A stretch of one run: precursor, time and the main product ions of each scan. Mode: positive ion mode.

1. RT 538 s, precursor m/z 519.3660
mz_values <- c(519.3612, 517.3886, 499.4622, 407.2464, 365.7967, 333.1406, 308.1105, 307.1058, 279.1446, 251.0502, 250.1380, 237.1534, 184.0384, 149.0464)
intensity_values <- c(9999, 5756, 1555, 2925, 1797, 1888, 1888, 2203, 1777, 2148, 1573, 1500, 1444, 1759)

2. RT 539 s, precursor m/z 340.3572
mz_values <- c(340.3536, 275.2154, 259.0430, 257.2588, 256.2597, 205.1971, 200.1947, 144.1386, 142.1198, 135.0769, 125.0958, 123.1115, 116.1093, 102.0904)
intensity_values <- c(9999, 461, 372, 357, 1318, 307, 317, 327, 446, 431, 451, 644, 362, 381)

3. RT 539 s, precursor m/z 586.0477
mz_values <- c(570.4697, 559.0332, 558.9953, 558.0229, 557.9603, 508.4190, 475.9876, 455.9954, 413.9799, 393.9740, 351.9742, 274.8039, 185.0039, 177.0548)
intensity_values <- c(1719, 1349, 2074, 9999, 1363, 1108, 1875, 3850, 1150, 1704, 1278, 1378, 1164, 1378)

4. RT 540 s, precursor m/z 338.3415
mz_values <- c(338.3388, 336.2516, 321.3032, 303.3168, 257.2679, 256.2622, 255.1083, 233.2251, 225.1375, 213.1608, 169.0968, 123.1140, 116.1020, 111.0776)
intensity_values <- c(6493, 5361, 1623, 2217, 2062, 9999, 2165, 2448, 2242, 2319, 2217, 3169, 2138, 1443)

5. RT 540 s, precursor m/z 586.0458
mz_values <- c(586.0393, 558.0179, 476.0007, 475.9652, 455.9796, 371.9168, 289.9066, 287.9392, 281.1762, 269.9954, 251.0883, 222.1801, 207.9852, 185.1948)
intensity_values <- c(1599, 9999, 2915, 1066, 3874, 1055, 1066, 1244, 1066, 1078, 1019, 1031, 1055, 1078)

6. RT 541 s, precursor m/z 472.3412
mz_values <- c(362.2457, 361.2155, 360.2187, 342.2079, 332.2213, 314.2139, 286.2177, 248.0909, 220.1039, 184.0909, 169.1026, 158.1015, 157.0995, 129.0673)
intensity_values <- c(2090, 5253, 9999, 3496, 8085, 3203, 2109, 2676, 4433, 1992, 3027, 7968, 3632, 4765)

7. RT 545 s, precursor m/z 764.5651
mz_values <- c(764.5645, 761.5237, 591.4020, 495.4501, 492.3533, 491.3466, 481.2482, 349.2713, 348.1366, 293.1029, 285.2572, 184.0726, 181.0516, 146.0004)
intensity_values <- c(9999, 240, 220, 208, 283, 220, 218, 213, 245, 240, 230, 506, 315, 206)

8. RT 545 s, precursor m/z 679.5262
mz_values <- c(648.4701, 596.4662, 466.3296, 465.3312, 392.2532, 391.2498, 353.2071, 336.1933, 335.1973, 279.1385, 251.1355, 185.0755, 184.0711, 159.1145)
intensity_values <- c(1335, 1770, 1302, 5375, 1617, 2475, 1422, 1867, 9999, 1444, 1683, 1672, 1759, 1737)

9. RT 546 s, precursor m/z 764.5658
mz_values <- c(764.5657, 762.5240, 706.5068, 705.5234, 593.4206, 495.2505, 407.3044, 389.2766, 345.1582, 239.0866, 184.0743, 159.0873, 109.1006, 105.0707)
intensity_values <- c(9999, 1946, 1377, 1188, 1028, 1038, 998, 1128, 1028, 1367, 1477, 1218, 1208, 1108)

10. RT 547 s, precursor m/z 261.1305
mz_values <- c(261.1303, 259.1517, 205.1330)
intensity_values <- c(9999, 625, 1058)

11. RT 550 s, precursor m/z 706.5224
mz_values <- c(706.5263, 703.5104, 596.4026, 595.3995, 594.4025, 482.2808, 464.2673, 438.2973, 418.2635, 352.1367, 334.1307, 316.1085, 306.1322, 177.0875)
intensity_values <- c(9999, 965, 1549, 2409, 4541, 4960, 1286, 1684, 1313, 1308, 938, 1117, 1990, 1581)

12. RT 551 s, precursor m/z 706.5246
mz_values <- c(706.5219, 595.4009, 594.3998, 483.2824, 482.2736, 334.1261, 324.1505, 307.1360, 306.1309, 288.1218, 278.1411, 260.1257, 216.1393, 177.0908)
intensity_values <- c(9999, 1695, 4174, 737, 4035, 726, 1301, 795, 1620, 813, 1092, 1016, 1092, 1178)

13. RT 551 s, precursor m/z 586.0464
mz_values <- c(586.0478, 569.2904, 559.0198, 558.0204, 476.0031, 455.9867, 435.9727, 416.0974, 331.9534, 269.9369, 145.0462, 123.0441, 107.0876, 95.0808)
intensity_values <- c(1937, 1367, 1837, 9999, 2593, 2051, 1922, 1282, 1296, 1367, 1653, 1894, 1311, 1581)

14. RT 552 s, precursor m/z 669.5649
mz_values <- c(453.3946, 425.3695, 408.3575, 407.3577, 389.3422, 361.3169, 209.1944, 199.1681, 191.1754, 181.1586, 163.1488, 157.1198, 121.1057, 109.0983)
intensity_values <- c(3842, 2829, 2815, 6713, 6230, 4328, 4087, 6484, 2915, 9999, 6601, 2372, 3029, 2942)

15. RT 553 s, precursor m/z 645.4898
mz_values <- c(469.3492, 378.2330, 360.2232, 353.2681, 337.2377, 310.2098, 309.2089, 266.1792, 265.1756, 221.1198, 193.1205, 190.1211, 178.0937, 177.0904)
intensity_values <- c(825, 1438, 843, 643, 2563, 625, 1792, 654, 2885, 737, 3508, 704, 1043, 9999)

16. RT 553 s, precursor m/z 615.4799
mz_values <- c(497.3746, 469.3457, 353.2677, 337.2301, 309.2023, 265.1796, 241.0719, 223.0649, 197.0722, 195.0624, 193.1158, 178.0901, 177.0848, 169.0460)
intensity_values <- c(479, 1503, 485, 2207, 1472, 406, 442, 792, 362, 504, 3772, 1355, 9999, 428)

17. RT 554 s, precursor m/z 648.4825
mz_values <- c(648.4826, 406.2138, 379.2260, 378.2271, 337.2222, 332.2142, 309.2036, 304.1523, 286.1457, 265.1739, 193.1198, 191.1335, 190.1223, 177.0877)
intensity_values <- c(3410, 2114, 1919, 5883, 2031, 1149, 1330, 2170, 3808, 1758, 2087, 1366, 3508, 9999)

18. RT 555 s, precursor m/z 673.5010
mz_values <- c(586.4170, 585.4111, 544.4018, 489.3539, 433.2914, 420.2857, 335.2261, 317.1997, 209.1152, 177.0857, 139.0386, 135.1153, 123.1232, 121.1006)
intensity_values <- c(5043, 9999, 2927, 1867, 4133, 2793, 2912, 1985, 1853, 2206, 2059, 2573, 1853, 2632)

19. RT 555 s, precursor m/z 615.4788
mz_values <- c(469.3473, 337.2352, 309.2065, 241.0705, 223.0584, 213.0756, 197.0802, 195.0660, 193.1199, 177.0874, 169.0487, 167.0704, 151.0738, 141.0530)
intensity_values <- c(1636, 2148, 2802, 5087, 2008, 1269, 2182, 2464, 8041, 9999, 3947, 1230, 1269, 1449)

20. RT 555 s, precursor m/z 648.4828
mz_values <- c(434.2895, 406.2233, 379.2370, 378.2263, 322.1681, 304.1570, 287.1458, 286.1417, 245.1160, 226.1181, 193.1176, 190.1218, 188.1095, 177.0875)
intensity_values <- c(2185, 4040, 3012, 5463, 2500, 3161, 2575, 9999, 2178, 3088, 2822, 6860, 2178, 2517)

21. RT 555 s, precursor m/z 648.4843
mz_values <- c(648.4905, 490.3507, 406.2226, 378.2278, 361.2216, 360.2151, 350.1609, 332.2235, 322.1639, 304.1516, 286.1433, 245.1147, 190.1213, 177.0907)
intensity_values <- c(1847, 1384, 3374, 6860, 1352, 1476, 1857, 1795, 2998, 5244, 9999, 2001, 3210, 1476)

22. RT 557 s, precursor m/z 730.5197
mz_values <- c(730.5242, 728.5094, 668.5268, 619.3914, 618.4233, 616.3852, 593.2880, 590.5133, 512.3525, 453.3363, 259.1753, 228.0937, 221.0805, 182.0798)
intensity_values <- c(9999, 1216, 513, 547, 704, 868, 495, 543, 582, 873, 621, 491, 565, 591)

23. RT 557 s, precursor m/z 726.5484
mz_values <- c(667.5312, 666.5297, 554.4019, 470.3564, 452.3387, 358.2205, 340.2097, 312.2147, 246.0952, 239.0885, 228.0867, 211.0590, 206.1878, 182.0828)
intensity_values <- c(4160, 9999, 6772, 2788, 3606, 3357, 4934, 5297, 3283, 2964, 5678, 4453, 3357, 3110)

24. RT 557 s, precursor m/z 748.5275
mz_values <- c(748.5345, 690.5317, 689.5135, 688.5098, 667.5279, 636.4108, 603.5421, 577.3903, 554.4182, 528.2453, 423.1933, 337.1386, 228.0860, 211.0574)
intensity_values <- c(9999, 1776, 2398, 3012, 1636, 962, 725, 873, 755, 733, 829, 733, 1503, 895)

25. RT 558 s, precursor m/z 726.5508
mz_values <- c(666.5255, 512.3544, 470.3429, 452.3360, 443.2756, 442.2808, 340.2150, 252.0941, 251.0868, 244.1310, 228.0879, 211.0604, 200.0857, 182.0838)
intensity_values <- c(7162, 3257, 2690, 8847, 2365, 2544, 8022, 2690, 3484, 3257, 9999, 4975, 3662, 6157)

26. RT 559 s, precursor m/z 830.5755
mz_values <- c(830.5764, 828.5595, 828.1446, 770.5460, 718.4522, 650.5908, 624.5933, 371.1976, 341.1109, 334.1564, 288.1624, 234.1103, 217.1161, 125.1112)
intensity_values <- c(9999, 2834, 636, 774, 793, 749, 503, 493, 488, 626, 936, 513, 655, 591)

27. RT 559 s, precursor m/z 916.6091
mz_values <- c(916.6100, 914.5826, 861.5809, 856.5911, 779.5791, 778.5757, 744.5129, 484.2894, 418.2360, 378.1918, 360.1805, 332.1805, 296.1624, 133.0636)
intensity_values <- c(9999, 585, 733, 2209, 842, 1121, 563, 542, 569, 1936, 2231, 936, 552, 525)

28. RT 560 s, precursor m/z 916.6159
mz_values <- c(916.6135, 885.5181, 857.5882, 856.5988, 778.5837, 376.1692, 360.1689, 358.1706, 314.1722, 303.0951, 289.1262, 264.0724, 197.1362, 177.0685)
intensity_values <- c(9999, 965, 2346, 2058, 929, 920, 1300, 993, 975, 975, 893, 893, 929, 903)

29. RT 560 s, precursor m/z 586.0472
mz_values <- c(558.0197, 487.2940, 476.0043, 371.9661, 331.9637, 267.0617, 257.1864, 249.9082, 213.1257, 209.0979, 185.9632, 168.0074, 164.0722, 117.0685)
intensity_values <- c(9999, 886, 912, 2262, 886, 912, 939, 1349, 1190, 873, 992, 1111, 873, 886)

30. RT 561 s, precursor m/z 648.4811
mz_values <- c(587.4227, 535.3209, 490.3477, 378.2273, 350.1602, 322.1617, 304.1541, 295.1434, 286.1451, 245.1175, 229.0670, 211.0583, 190.1204, 149.0586)
intensity_values <- c(4067, 3421, 2755, 4036, 3728, 3803, 7342, 2669, 9999, 6930, 3433, 5425, 7031, 2807)

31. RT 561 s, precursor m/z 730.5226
mz_values <- c(730.5217, 728.5029, 671.4747, 670.5084, 590.5065, 478.3228, 477.3072, 392.2856, 391.2787, 294.1339, 293.1046, 264.2713, 239.0903, 194.1271)
intensity_values <- c(9804, 2025, 1243, 1266, 1599, 2531, 1795, 4384, 5717, 9999, 1266, 1243, 3923, 2474)

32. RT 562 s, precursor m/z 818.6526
mz_values <- c(818.6505, 816.5448, 761.5934, 707.5184, 706.5247, 649.4620, 595.4073, 594.3934, 491.3433, 418.2493, 328.1428, 260.1359, 184.0729, 163.0969)
intensity_values <- c(9999, 801, 911, 1139, 3571, 970, 830, 1271, 1168, 882, 779, 918, 2101, 742)

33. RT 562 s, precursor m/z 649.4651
mz_values <- c(649.4622, 647.4465, 589.4449, 539.3555, 538.3430, 537.3397, 425.2218, 388.2725, 304.1524, 239.0891, 213.0761, 199.1112, 195.0651, 169.0832)
intensity_values <- c(9999, 2824, 560, 505, 878, 2073, 839, 478, 929, 599, 2329, 415, 421, 758)

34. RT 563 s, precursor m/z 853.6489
mz_values <- c(835.6010, 527.3700, 492.7045, 464.2948, 463.2697, 353.1753, 352.1738, 335.1713, 334.1696, 306.1716, 304.1474, 245.2280, 176.1366, 159.0835)
intensity_values <- c(1323, 1406, 1490, 3857, 1267, 2395, 5527, 3481, 9999, 2075, 1490, 1936, 1936, 1282)

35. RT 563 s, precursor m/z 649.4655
mz_values <- c(649.4667, 647.4492, 589.4396, 538.3497, 537.3398, 535.3233, 425.2143, 322.1570, 304.1506, 294.1385, 286.1509, 214.0814, 213.1141, 213.0758)
intensity_values <- c(9999, 3977, 744, 456, 1831, 748, 976, 637, 958, 912, 481, 573, 459, 986)

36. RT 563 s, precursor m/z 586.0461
mz_values <- c(586.0456, 566.3626, 559.0143, 558.0184, 433.9922, 394.3189, 380.2098, 352.9949, 309.9532, 280.2579, 227.0958, 213.1697, 171.1080, 95.0873)
intensity_values <- c(5634, 1460, 2037, 9999, 1732, 1222, 1256, 1799, 1749, 1528, 1256, 1391, 1799, 1359)

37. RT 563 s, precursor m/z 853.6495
mz_values <- c(851.5325, 752.5560, 519.3355, 466.3133, 466.2651, 412.2359, 352.1734, 335.1775, 334.1647, 316.1503, 288.1529, 243.1543, 190.0912, 143.1338)
intensity_values <- c(1732, 2002, 1327, 1155, 1351, 1155, 6069, 1363, 9999, 1487, 1229, 1191, 1241, 1266)

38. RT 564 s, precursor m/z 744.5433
mz_values <- c(744.5359, 742.5169, 687.5294, 632.4191, 520.2852, 334.1639, 308.1494, 307.9842, 306.1754, 262.1368, 259.1253, 179.1057, 165.0849, 165.0586)
intensity_values <- c(9999, 2367, 762, 1693, 1030, 1247, 782, 812, 1426, 950, 762, 772, 812, 762)

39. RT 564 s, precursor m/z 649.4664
mz_values <- c(649.4638, 647.4490, 589.4393, 537.3423, 536.3254, 535.3292, 478.3234, 477.3171, 425.2176, 423.1933, 305.1670, 294.1331, 213.0752, 195.0643)
intensity_values <- c(9999, 2885, 1431, 1618, 879, 911, 731, 767, 806, 640, 635, 1540, 2001, 820)

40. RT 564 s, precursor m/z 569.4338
mz_values <- c(569.4362, 411.3655, 364.2728, 363.2695, 308.2075, 307.2064, 252.1450, 251.1436, 250.1358, 249.1298, 219.1759, 177.0532, 163.1093, 157.1027)
intensity_values <- c(8627, 1709, 5688, 9999, 1860, 5278, 1721, 2954, 2220, 1605, 3383, 1675, 1628, 8173)

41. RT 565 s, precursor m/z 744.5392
mz_values <- c(744.5407, 742.5180, 688.5180, 685.5198, 684.5113, 632.4137, 601.5374, 572.3942, 546.5138, 308.1490, 305.1604, 290.1377, 264.2702, 251.0930)
intensity_values <- c(9999, 1482, 611, 1215, 1712, 856, 505, 1562, 505, 1306, 516, 564, 1076, 871)

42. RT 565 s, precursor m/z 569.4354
mz_values <- c(569.4328, 513.3739, 490.0292, 364.2802, 363.2687, 307.2024, 251.1403, 236.1231, 219.1763, 213.0739, 205.1346, 195.0620, 157.0992, 149.0576)
intensity_values <- c(6830, 970, 870, 870, 9999, 1538, 2776, 1328, 1914, 3498, 934, 1310, 4404, 1987)

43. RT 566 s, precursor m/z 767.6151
mz_values <- c(767.6039, 666.5386, 424.2746, 308.1509, 298.0880, 290.1411, 272.1266, 262.1505, 250.1509, 247.1014, 228.0982, 195.0667, 192.9872, 108.0853)
intensity_values <- c(3391, 1373, 1203, 9999, 1361, 2004, 1482, 1482, 1312, 1251, 1251, 1300, 1494, 1300)

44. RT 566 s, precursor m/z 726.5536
mz_values <- c(666.5296, 554.4061, 442.2720, 425.2719, 424.2697, 382.2214, 340.2100, 312.1417, 308.1513, 294.1421, 250.1421, 244.1298, 228.0881, 210.0811)
intensity_values <- c(8837, 5561, 4670, 3061, 9999, 7572, 3247, 3535, 8046, 2815, 6611, 3017, 3017, 4296)

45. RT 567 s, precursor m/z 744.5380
mz_values <- c(744.5425, 742.5276, 685.5172, 684.5211, 633.4239, 632.4214, 572.3906, 460.2675, 308.1491, 305.1729, 290.1452, 265.2736, 264.2690, 208.2068)
intensity_values <- c(9999, 919, 843, 1783, 469, 979, 1421, 514, 1896, 701, 676, 500, 1467, 1282)

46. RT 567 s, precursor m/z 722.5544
mz_values <- c(326.1661, 309.1556, 308.1485, 291.1486, 290.1340, 280.1525, 272.1234, 263.1447, 262.1491, 251.0907, 250.1443, 244.1304, 234.1474, 216.1434)
intensity_values <- c(743, 1409, 9999, 754, 1456, 1138, 928, 774, 1804, 734, 904, 1521, 2026, 807)

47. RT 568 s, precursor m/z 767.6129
mz_values <- c(550.3834, 469.3180, 331.1473, 317.2005, 315.0870, 312.1256, 309.1027, 308.1499, 306.1718, 262.1453, 226.1329, 217.1089, 185.0858, 171.1178)
intensity_values <- c(1369, 1421, 1139, 1267, 1421, 1165, 1152, 9999, 1229, 2881, 1280, 2419, 1703, 1318)

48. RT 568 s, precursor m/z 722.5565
mz_values <- c(309.1518, 308.1501, 306.1336, 291.1424, 290.1388, 288.1251, 280.1530, 262.1465, 251.0929, 244.1334, 234.1430, 229.0860, 217.1237, 216.1393)
intensity_values <- c(2043, 9999, 671, 1016, 2927, 1277, 1932, 4104, 995, 2715, 958, 688, 1036, 1235)

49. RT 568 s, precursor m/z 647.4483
mz_values <- c(647.4485, 588.4329, 587.4257, 536.3297, 535.3240, 476.3016, 475.3000, 423.1942, 364.1763, 363.1811, 213.0817, 212.0628, 211.0602, 193.0532)
intensity_values <- c(9999, 1384, 835, 1712, 3213, 2196, 2575, 1094, 854, 1514, 1061, 734, 3420, 1006)

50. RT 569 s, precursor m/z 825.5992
mz_values <- c(825.6008, 822.6144, 805.9440, 661.4506, 658.4476, 486.3384, 478.3280, 477.3152, 408.3421, 389.1997, 339.1670, 339.0033, 334.1646, 317.2089)
intensity_values <- c(9999, 2314, 1489, 1699, 1554, 2507, 1813, 4238, 1650, 1909, 1505, 1570, 2314, 2054)

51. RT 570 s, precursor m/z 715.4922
mz_values <- c(346.1738, 345.1804, 328.2372, 327.2304, 272.1738, 269.2239, 255.2114, 211.1564, 199.1446, 185.1367, 174.1379, 173.1335, 173.0318, 101.0620)
intensity_values <- c(855, 2190, 3420, 8481, 864, 820, 2320, 855, 829, 995, 803, 9999, 846, 960)

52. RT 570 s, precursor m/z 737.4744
mz_values <- c(737.4772, 576.4302, 575.4275, 453.3053, 345.1866, 325.1451, 309.1555, 308.1495, 290.1922, 262.1437, 234.1462, 220.2046, 216.1438, 143.0819)
intensity_values <- c(9999, 220, 505, 230, 271, 323, 301, 1527, 222, 436, 220, 521, 222, 260)

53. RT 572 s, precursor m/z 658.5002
mz_values <- c(658.5001, 656.4863, 547.3794, 546.3765, 545.3596, 544.3586, 436.2592, 434.2498, 433.2377, 432.2368, 416.2466, 370.2317, 225.0751, 207.0567)
intensity_values <- c(9999, 5180, 832, 2702, 837, 2125, 190, 1099, 622, 1008, 284, 231, 204, 182)

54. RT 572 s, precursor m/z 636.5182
mz_values <- c(280.1164, 265.1271, 264.1236, 263.1058, 262.1054, 236.1283, 221.0963, 220.0973, 218.1187, 216.0979, 193.1422, 193.0868, 192.1370, 190.1211)
intensity_values <- c(1293, 2024, 9999, 639, 3972, 1680, 862, 3459, 1272, 931, 665, 882, 2049, 3462)

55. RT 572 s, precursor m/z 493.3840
mz_values <- c(493.3821, 382.2630, 381.7927, 381.2568, 331.1352, 274.8043, 270.1386, 269.1652, 269.1325, 231.1002, 173.1373, 111.0240, 109.0982, 107.0857)
intensity_values <- c(9999, 3911, 1001, 5424, 966, 1420, 1444, 1071, 2746, 943, 1152, 1048, 2130, 1083)

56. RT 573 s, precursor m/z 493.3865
mz_values <- c(493.3878, 491.2150, 490.3061, 382.2632, 381.8098, 381.2622, 336.7977, 326.1488, 324.0977, 318.7952, 289.7906, 269.1380, 223.1252, 187.1443)
intensity_values <- c(9999, 345, 388, 1437, 388, 7753, 345, 461, 422, 398, 621, 1189, 349, 345)

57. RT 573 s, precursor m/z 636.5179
mz_values <- c(265.1234, 264.1223, 263.1031, 262.1059, 246.1156, 236.1283, 220.0983, 218.1178, 192.1373, 191.1244, 190.1215, 165.1271, 163.1113, 150.0915)
intensity_values <- c(1189, 9999, 938, 1687, 498, 2759, 775, 954, 1525, 540, 2118, 649, 1440, 1087)

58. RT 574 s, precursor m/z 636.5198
mz_values <- c(282.1299, 265.1247, 264.1229, 262.1094, 238.1385, 236.1295, 220.0979, 218.1160, 208.1328, 192.1376, 190.1240, 165.1278, 163.1111, 150.0909)
intensity_values <- c(615, 873, 9999, 981, 452, 1854, 387, 1677, 570, 3003, 2342, 484, 1138, 861)

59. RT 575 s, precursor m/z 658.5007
mz_values <- c(658.5024, 656.4856, 547.3811, 546.3767, 545.3625, 544.3649, 533.7146, 435.2570, 434.2484, 416.2373, 266.1264, 153.0826, 137.0658, 115.0706)
intensity_values <- c(9999, 425, 643, 2363, 101, 253, 106, 251, 573, 548, 90, 90, 94, 109)

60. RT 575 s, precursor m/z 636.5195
mz_values <- c(282.1308, 265.1241, 264.1209, 246.1163, 237.1242, 236.1289, 218.1174, 192.1386, 190.1227, 181.1238, 168.0989, 163.1116, 150.0907, 107.0480)
intensity_values <- c(624, 2505, 9999, 889, 365, 1538, 1494, 3459, 2622, 514, 352, 1261, 1012, 365)

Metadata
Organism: Trachymyrmex septentrionalis fungus garden (with Leucoagaricus fungus)
Acquired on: maXis
Latitude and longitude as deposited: 30.48 N, 84.38 W
Extract: dichloromethane-methanol 2:1
Material: fungus garden
Health: healthy
Setting: Florida (colony collection site)
Method: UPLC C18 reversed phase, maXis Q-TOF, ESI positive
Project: Fungus-growing T. septentrionalis Gardens Extracts LC-MS/MS
MassIVE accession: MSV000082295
